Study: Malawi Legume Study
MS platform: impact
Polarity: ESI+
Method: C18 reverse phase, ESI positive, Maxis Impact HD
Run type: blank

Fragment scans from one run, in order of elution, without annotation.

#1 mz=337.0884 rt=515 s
ProductMz	334.973	318.960	314.231	295.201	289.178	254.252	200.953	184.882	177.071	137.060	114.129	111.115	90.975	84.079
rel_int	444	444	1000	444	511	444	422	467	422	467	578	533	489	600

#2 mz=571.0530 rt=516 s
ProductMz	571.057	568.559	567.840	563.408	401.735	353.800	342.768	273.184	248.158	196.037	186.122	184.886	175.128	87.048
rel_int	1000	114	59	95	61	65	59	69	55	63	87	118	91	120

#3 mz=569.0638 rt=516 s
ProductMz	567.257	503.988	495.749	389.244	364.785	353.802	343.191	310.311	300.287	284.813	282.276	281.289	215.142	80.948
rel_int	545	491	527	545	581	509	509	672	1000	945	618	509	746	491

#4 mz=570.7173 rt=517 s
ProductMz	570.719	568.563	484.426	424.739	380.255	286.812	282.266	252.105	200.953	162.906	157.104	117.102	117.086	81.033
rel_int	1000	95	34	33	32	36	40	32	37	40	55	31	35	37

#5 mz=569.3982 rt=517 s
ProductMz	505.564	474.274	404.963	399.332	331.226	305.873	284.814	282.278	207.029	186.136	180.922	175.135	117.095	90.979
rel_int	412	397	427	397	441	647	397	529	412	500	382	603	1000	500

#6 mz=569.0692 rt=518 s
ProductMz	554.362	545.911	332.212	328.840	312.337	300.294	284.822	282.277	244.152	186.116	184.890	169.035	162.904	117.090
rel_int	549	465	451	493	479	591	606	591	451	775	465	620	1000	690

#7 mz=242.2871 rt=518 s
ProductMz	242.287	227.149	216.073	186.076	184.890	173.075	127.049
rel_int	1000	49	62	82	62	44	54

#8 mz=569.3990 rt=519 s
ProductMz	566.523	562.064	523.938	390.258	352.798	313.198	310.305	300.288	286.965	284.297	267.176	215.145	186.125	117.094
rel_int	449	461	775	382	416	517	405	596	416	618	528	382	1000	663

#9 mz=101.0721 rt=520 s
ProductMz	101.072	98.008	85.052	83.086
rel_int	1000	91	42	40

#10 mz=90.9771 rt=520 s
ProductMz	88.005	79.998
rel_int	1000	472

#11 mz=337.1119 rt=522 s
ProductMz	335.215	319.305	296.302	296.166	252.125	243.849	226.220	216.896	184.891	182.050	133.976	115.053	97.063	83.085
rel_int	595	690	500	666	571	524	1000	452	952	524	452	476	476	524

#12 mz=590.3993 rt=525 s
ProductMz	590.402	588.544	587.547	561.872	552.898	420.788	369.222	311.314	310.309	284.816	255.099	184.887	158.961	117.094
rel_int	913	440	1000	155	140	140	150	159	237	242	150	246	140	164

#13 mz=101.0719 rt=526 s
ProductMz	101.071	98.009
rel_int	1000	108

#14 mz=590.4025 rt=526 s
ProductMz	590.401	588.552	588.384	587.550	531.739	505.328	352.892	310.317	303.720	284.832	284.813	233.169	184.889	80.951
rel_int	1000	327	33	402	33	32	32	33	32	30	32	36	32	48

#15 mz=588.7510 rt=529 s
ProductMz	583.421	390.258	325.226	285.816	273.183	247.829	247.163	233.174	215.143	186.126	117.090	81.032	80.946
rel_int	283	232	237	212	414	252	242	353	803	561	1000	757	232

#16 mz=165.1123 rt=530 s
ProductMz	165.110	148.090	125.094	124.089	123.094	122.069	118.968	84.958	83.061
rel_int	423	342	84	1000	108	54	144	54	120

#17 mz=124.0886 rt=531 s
ProductMz	124.088	107.061	84.047	83.061
rel_int	1000	6	7	18

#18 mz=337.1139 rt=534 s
ProductMz	335.156	322.316	312.985	295.325	249.108	194.067	184.895	169.038	157.083	155.146	145.087	135.004	86.104	83.087
rel_int	218	267	485	257	257	257	247	1000	238	277	208	277	257	376

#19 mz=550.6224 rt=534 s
ProductMz	550.629	548.510	547.489	547.401	446.721	425.485	337.293	336.247	298.346	296.333	192.900	168.010	137.064	82.949
rel_int	1000	19	20	22	19	16	16	16	101	24	18	17	18	20

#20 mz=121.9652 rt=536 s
ProductMz	121.968	105.065
rel_int	1000	198

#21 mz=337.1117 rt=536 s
ProductMz	335.213	321.310	320.088	306.143	268.991	249.141	228.986	221.117	214.881	189.122	170.003	169.029	164.126	127.018
rel_int	1000	805	439	634	463	610	902	512	463	586	439	951	659	512

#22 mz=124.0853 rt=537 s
ProductMz	124.088	115.968	101.937	83.062	81.073	76.933
rel_int	1000	8	7	16	6	6

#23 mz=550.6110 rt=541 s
ProductMz	548.359	530.851	505.683	299.335	298.871	298.346	298.254	296.251	289.134	216.928	191.178	168.075	158.964	80.948
rel_int	270	197	343	204	197	1000	190	219	190	270	248	190	343	204

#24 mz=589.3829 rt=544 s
ProductMz	587.734	587.549	587.420	284.814	226.952	179.102	117.089	80.947
rel_int	21	1000	26	34	29	23	52	22

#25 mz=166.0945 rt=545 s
ProductMz	150.066	125.078	125.054	124.087	123.097	122.061	120.091	107.062	84.047	83.063
rel_int	54	97	62	1000	102	70	67	62	91	97

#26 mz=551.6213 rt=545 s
ProductMz	487.899	479.892	437.800	402.734	399.864	399.028	393.268	299.351	298.347	216.926	195.056	191.006	133.027	80.949
rel_int	157	153	140	175	175	135	223	354	1000	393	175	144	153	415

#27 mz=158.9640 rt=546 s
ProductMz	135.968	108.992	90.977
rel_int	55	120	1000

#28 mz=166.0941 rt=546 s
ProductMz	166.098	149.090	148.088	125.080	124.088	124.066	123.979	108.007	107.087	107.059	85.041	84.047	82.941	79.038
rel_int	1000	29	26	56	736	22	31	29	24	24	30	90	30	49

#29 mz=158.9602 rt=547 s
ProductMz	116.976	91.965	90.978
rel_int	61	42	1000

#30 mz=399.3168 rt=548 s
ProductMz	399.311	397.297	352.800	335.281	295.158	284.811	282.826	212.230	209.913	190.901	184.885	90.975	80.953	77.025
rel_int	1000	62	81	58	54	72	66	62	54	180	52	70	85	81
